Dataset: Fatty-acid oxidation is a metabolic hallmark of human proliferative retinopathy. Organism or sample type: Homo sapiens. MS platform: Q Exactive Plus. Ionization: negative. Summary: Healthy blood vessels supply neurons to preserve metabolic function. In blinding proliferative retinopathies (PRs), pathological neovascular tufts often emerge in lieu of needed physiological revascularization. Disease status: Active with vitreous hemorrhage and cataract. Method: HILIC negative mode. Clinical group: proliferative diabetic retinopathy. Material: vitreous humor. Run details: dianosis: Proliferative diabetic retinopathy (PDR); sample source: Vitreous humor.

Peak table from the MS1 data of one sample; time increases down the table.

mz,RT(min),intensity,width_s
124.991,3.16,1.1e6,4
717.047,3.16,1.6e5,2
183.052,3.16,1.5e5,4
190.966,3.17,1.3e6,4
408.284,3.17,3.2e5,3
475.307,3.17,1.9e5,2
419.239,3.17,1.8e5,2
143.024,3.17,4.2e5,49
218.997,3.17,2.1e5,3
277.145,3.18,2.0e5,4
188.002,3.18,8.7e5,4
141.028,3.19,7.0e5,12
227.202,3.19,2.1e5,2
212.085,3.19,3.9e5,8
132.067,3.19,2.7e5,3
717.047,3.19,1.7e5,8
420.265,3.20,1.8e5,2
195.051,3.20,2.4e5,3
731.037,3.21,3.6e5,8
271.062,3.21,2.2e5,3
617.349,3.21,2.0e5,5
504.996,3.21,1.9e5,2
169.017,3.21,2.3e5,4
136.992,3.22,3.1e5,3
113.097,3.23,3.9e5,3
299.006,3.23,2.6e5,3
305.038,3.23,2.0e5,4
94.030,3.24,1.7e5,2
509.022,3.24,1.9e6,51
195.100,3.24,2.9e5,4
374.015,3.24,2.0e5,4
286.105,3.24,1.9e5,2
441.035,3.24,8.8e5,34
673.030,3.24,5.9e5,15
701.027,3.24,2.8e5,3
70.340,3.24,2.2e5,8
303.005,3.24,1.8e5,2
716.045,3.25,5.8e5,20
110.976,3.25,2.7e5,4
359.032,3.26,9.6e5,54
211.059,3.26,1.6e6,6
523.037,3.26,5.2e5,28
115.040,3.26,3.2e5,1
537.016,3.27,6.6e5,24
619.023,3.27,4.3e5,23
171.139,3.27,3.0e5,3
510.025,3.27,2.7e5,4
691.388,3.27,1.9e5,10
375.065,3.27,1.9e5,4
100.934,3.27,2.6e5,3
293.062,3.27,2.5e5,3
82.030,3.27,1.9e5,2
365.223,3.27,4.1e5,9
457.070,3.27,2.1e5,2
141.031,3.28,5.1e5,2
212.086,3.28,3.7e5,5
285.086,3.28,3.7e5,3
223.031,3.28,3.1e5,2
411.081,3.28,3.0e5,5
605.041,3.28,2.8e5,7
70.340,3.29,2.0e5,2
329.078,3.29,1.6e5,5
591.026,3.29,1.1e6,22
212.064,3.29,4.0e5,10
225.024,3.30,6.7e5,41
114.020,3.30,1.8e5,3
339.050,3.30,2.0e5,6
230.049,3.31,1.2e6,7
471.034,3.31,6.5e5,29
197.043,3.31,6.4e5,7
116.072,3.31,3.1e5,2
115.040,3.31,1.2e6,7
203.083,3.31,7.5e5,5
649.033,3.31,3.2e5,9
201.026,3.31,3.1e5,2
160.911,3.31,2.7e5,2
70.340,3.31,2.5e5,3
130.088,3.31,2.5e5,2
373.011,3.31,1.4e6,52
455.014,3.31,1.1e6,24
199.171,3.31,1.8e5,6
303.006,3.31,1.5e5,2
635.043,3.32,3.2e5,4
235.112,3.32,2.7e5,3
214.082,3.32,2.5e5,2
264.016,3.32,2.3e5,1
247.045,3.32,2.1e5,2
177.047,3.32,2.1e5,1
203.002,3.33,2.8e5,5
147.066,3.34,5.6e5,5
188.002,3.34,8.5e5,5
428.023,3.34,3.9e5,15
214.079,3.34,1.6e5,7
467.012,3.34,1.8e5,2
467.302,3.36,2.7e5,2
492.990,3.36,5.0e5,21
160.911,3.37,2.3e5,2
140.965,3.37,4.4e5,12
82.003,3.37,2.8e5,4
157.087,3.37,2.2e5,2
574.995,3.38,5.5e5,27
385.008,3.38,1.9e5,3
739.003,3.38,4.1e5,11
592.029,3.38,1.8e5,2
257.046,3.38,1.1e6,59
209.004,3.38,1.1e6,54
307.028,3.38,1.0e6,44
305.042,3.38,4.0e5,22
345.073,3.38,3.5e5,4
223.031,3.38,3.2e5,3
70.340,3.38,2.2e5,3
538.019,3.38,2.1e5,1
331.000,3.38,2.0e5,2
481.318,3.38,2.0e5,8
286.105,3.38,2.0e5,8
141.006,3.39,6.0e5,2
303.006,3.39,1.7e5,2
212.083,3.40,2.6e5,6
305.038,3.40,2.5e5,2
70.340,3.40,2.0e5,6
717.047,3.40,1.7e5,6
140.963,3.41,5.5e5,55
131.083,3.41,3.0e5,1
139.979,3.41,2.5e5,5
171.139,3.41,1.6e5,4
553.037,3.41,4.8e5,26
567.028,3.41,4.3e5,3
141.070,3.41,4.3e5,7
283.265,3.41,2.7e5,1
141.037,3.43,2.1e5,2
205.160,3.43,1.7e5,1
599.381,3.43,1.6e5,2
605.042,3.44,2.4e5,2
701.027,3.44,2.3e5,4
305.038,3.44,1.9e5,2
431.281,3.44,1.7e5,1
117.056,3.45,1.2e6,3
215.054,3.45,8.8e5,23
158.046,3.45,1.7e5,4
174.089,3.46,7.3e5,6
131.083,3.46,6.5e5,5
196.029,3.46,4.0e5,6
256.092,3.47,6.9e5,4
122.022,3.47,3.6e5,2
338.095,3.47,2.7e5,2
420.098,3.47,1.7e5,2
127.051,3.48,1.8e6,2
513.019,3.48,1.7e5,7
278.032,3.48,1.6e5,3
450.294,3.49,1.7e5,5
331.000,3.49,1.6e5,2
212.065,3.49,3.5e5,5
434.300,3.49,3.3e5,1
349.013,3.49,2.5e5,3
228.062,3.49,2.2e5,5
495.056,3.50,6.1e5,6
719.087,3.50,6.0e5,6
246.981,3.50,2.2e5,1
101.072,3.50,2.0e5,5
413.004,3.50,1.6e5,4
474.078,3.50,4.7e5,6
195.025,3.50,4.2e5,13
512.331,3.50,4.0e5,7
140.998,3.50,2.7e5,1
493.318,3.50,2.3e5,2
554.372,3.50,2.3e5,3
617.349,3.50,2.1e5,3
190.982,3.50,2.0e5,1
267.010,3.50,1.9e5,3
87.009,3.50,1.8e5,3
118.051,3.51,1.9e6,3
485.313,3.51,9.4e5,25
215.074,3.51,3.2e5,8
75.009,3.51,2.1e5,1
482.302,3.51,1.9e5,4
125.036,3.51,1.9e5,5
177.047,3.51,2.3e5,2
161.046,3.51,1.8e5,4
331.050,3.52,1.1e6,5
167.044,3.52,1.1e6,5
477.120,3.52,5.1e5,3
146.059,3.52,4.6e5,5
364.239,3.52,4.5e5,23
641.128,3.52,2.5e5,2
200.054,3.52,1.8e6,5
128.035,3.52,1.4e6,6
199.059,3.52,1.4e6,13
313.113,3.52,1.3e6,4
413.053,3.52,1.2e6,6
637.083,3.52,1.1e6,6
525.343,3.52,6.8e5,25
109.041,3.52,4.4e5,5
463.307,3.52,3.3e5,8
559.124,3.52,3.0e5,3
492.286,3.52,2.5e5,3
282.057,3.52,2.4e5,3
160.911,3.52,2.3e5,3
442.271,3.52,2.1e5,2
551.359,3.52,1.9e5,5
141.026,3.52,1.1e6,8
577.060,3.52,4.0e5,4
390.255,3.52,3.5e5,3
467.302,3.52,3.2e5,6
286.103,3.52,3.2e5,5
174.059,3.52,2.9e5,5
599.380,3.52,2.0e5,2
114.025,3.52,2.0e5,1
249.047,3.53,1.1e6,6
494.302,3.53,5.6e5,10
141.071,3.53,5.2e5,38
395.117,3.53,5.0e5,3
299.117,3.53,4.5e5,8
213.049,3.53,4.4e5,6
299.006,3.53,2.9e5,4
230.039,3.53,3.1e5,3
659.064,3.53,2.9e5,2
446.064,3.53,1.8e5,3
266.140,3.54,2.9e5,5
314.117,3.54,2.1e5,2
225.080,3.54,3.2e5,13
414.254,3.55,2.3e5,4
103.004,3.55,1.8e5,3
451.307,3.55,1.8e5,3
364.060,3.55,2.3e5,2
222.150,3.56,2.6e5,4
185.007,3.56,5.1e5,11
348.143,3.57,2.8e5,4
195.051,3.57,2.3e5,1
278.154,3.57,1.7e5,3
200.062,3.57,1.5e5,3
126.905,3.57,9.7e5,6
143.991,3.57,7.1e5,8
635.043,3.57,2.6e5,2
691.388,3.57,2.3e5,2
288.014,3.57,2.2e5,4
339.050,3.57,1.8e5,5
82.003,3.58,1.7e5,2
212.065,3.58,3.9e5,7
126.003,3.58,3.2e5,5
206.011,3.59,1.1e6,6
131.071,3.59,2.7e5,4
181.070,3.59,2.2e5,2
374.014,3.59,1.8e5,1
366.055,3.59,2.6e5,4
370.017,3.59,2.4e5,4
202.049,3.59,2.1e5,2
214.082,3.60,3.3e5,2
262.070,3.61,7.5e5,6
284.052,3.61,3.2e5,3
223.031,3.61,2.8e5,2
399.024,3.61,1.7e5,2
513.019,3.61,1.5e5,4
94.981,3.62,6.7e5,32
212.085,3.62,3.5e5,11
431.016,3.62,3.0e5,1
141.124,3.62,1.7e5,3
87.009,3.62,1.5e5,2
739.003,3.62,3.1e5,5
179.056,3.62,3.0e5,5
286.105,3.62,2.7e5,3
317.021,3.62,2.1e5,8
432.265,3.62,1.8e5,3
157.012,3.62,1.6e5,2
344.073,3.62,2.0e5,3
140.990,3.62,1.5e5,2
635.360,3.63,2.6e5,1
508.317,3.63,2.4e5,3
535.328,3.63,1.5e5,3
463.013,3.63,2.2e5,4
283.029,3.63,2.0e5,3
291.008,3.64,1.5e6,54
156.028,3.64,5.1e5,4
656.999,3.64,4.4e5,5
305.042,3.64,3.2e5,7
211.022,3.64,2.3e5,6
374.015,3.64,1.7e5,1
136.991,3.65,1.8e5,3
101.061,3.65,1.7e5,1
450.323,3.65,1.7e5,4
186.047,3.65,1.6e5,3
188.057,3.65,1.6e5,8
554.372,3.65,1.9e5,2
83.011,3.66,2.0e5,2
206.994,3.66,1.7e5,4
85.029,3.66,1.6e5,2
435.276,3.66,3.3e5,2
267.091,3.66,2.6e5,1
116.973,3.66,1.8e5,2
129.019,3.67,5.4e5,9
223.009,3.67,3.1e5,11
303.005,3.67,2.5e5,5
495.007,3.67,1.8e5,2
592.029,3.67,1.7e5,6
408.284,3.67,3.8e5,12
731.037,3.67,3.1e5,1
510.025,3.67,2.4e5,3
413.004,3.67,1.9e5,7
410.988,3.68,5.0e5,9
169.017,3.68,2.4e5,4
716.045,3.68,3.5e5,11
385.008,3.68,2.3e5,5
253.021,3.68,1.5e5,5
349.050,3.68,1.5e5,2
222.992,3.69,2.2e5,4
331.000,3.69,2.5e5,2
76.970,3.69,2.4e5,2
211.059,3.69,1.9e5,7
182.013,3.69,1.7e5,3
499.328,3.69,2.9e5,9
171.028,3.69,2.7e5,2
161.046,3.69,2.1e5,1
406.250,3.69,1.9e5,4
432.265,3.69,1.6e5,2
416.270,3.69,1.5e5,2
185.043,3.70,1.9e6,12
241.106,3.70,1.3e6,5
365.223,3.70,5.3e5,25
305.042,3.70,3.1e5,2
323.109,3.70,2.5e5,4
492.286,3.70,2.4e5,3
399.024,3.70,1.8e5,4
235.017,3.70,1.6e5,3
425.291,3.71,5.2e5,23
99.009,3.71,2.4e5,6
242.109,3.71,1.4e5,5
235.112,3.72,2.2e5,7
195.051,3.72,2.2e5,5
142.051,3.72,5.2e5,9
212.064,3.72,3.5e5,6
224.054,3.72,2.4e5,2
98.025,3.72,1.6e5,2
349.050,3.72,1.5e5,2
467.011,3.73,1.9e5,3
104.043,3.73,2.5e5,3
242.176,3.73,2.0e5,2
82.003,3.74,2.0e5,2
124.991,3.74,1.9e6,4
617.349,3.74,1.8e5,1
318.069,3.74,1.8e5,1
154.947,3.74,1.6e5,3
374.015,3.74,1.5e5,5
206.995,3.74,1.5e5,3
121.030,3.74,1.4e5,2
545.015,3.74,1.4e5,3
492.286,3.75,2.3e5,4
526.346,3.75,1.9e5,4
493.318,3.75,1.8e5,2
117.001,3.75,1.5e5,3
511.328,3.75,1.6e6,27
305.042,3.75,2.8e5,7
264.016,3.75,2.7e5,4
383.233,3.75,2.2e5,3
248.997,3.75,1.7e5,2
186.974,3.76,5.7e5,16
108.996,3.76,3.0e5,14
434.300,3.76,2.1e5,7
214.079,3.76,2.0e5,6
246.981,3.76,2.1e5,1
142.013,3.76,1.9e5,3
215.074,3.77,2.7e5,10
139.038,3.77,1.6e5,3
131.083,3.77,4.7e5,3
212.086,3.77,3.5e5,17
537.343,3.77,3.3e5,7
731.037,3.77,2.7e5,3
143.071,3.77,1.7e5,4
263.023,3.77,1.5e5,3
141.028,3.78,5.1e5,18
253.075,3.78,3.8e5,6
140.993,3.78,2.4e5,5
605.041,3.78,1.6e5,4
249.976,3.78,1.5e5,2
285.047,3.78,1.4e5,1
212.065,3.78,3.5e5,5
101.024,3.78,2.5e5,13
501.117,3.78,1.9e5,4
209.074,3.78,1.6e5,2
407.281,3.79,1.8e6,49
449.292,3.79,5.5e5,14
508.317,3.79,1.8e5,3
475.307,3.79,1.7e5,2
205.054,3.79,1.7e5,1
155.002,3.79,6.4e5,21
337.111,3.79,4.6e5,7
141.069,3.79,3.8e5,2
551.359,3.79,2.0e5,2
328.985,3.79,1.9e5,4
267.091,3.79,1.9e5,1
535.328,3.79,1.5e5,4
214.049,3.79,1.4e5,3
90.028,3.80,3.7e5,2
486.315,3.80,2.4e5,7
113.036,3.80,2.2e5,2
299.006,3.80,4.1e5,15
141.029,3.80,3.6e5,9
128.005,3.80,2.7e5,4
159.030,3.80,2.3e5,5
485.025,3.80,1.9e5,2
154.947,3.80,1.7e5,5
114.020,3.80,1.6e5,2
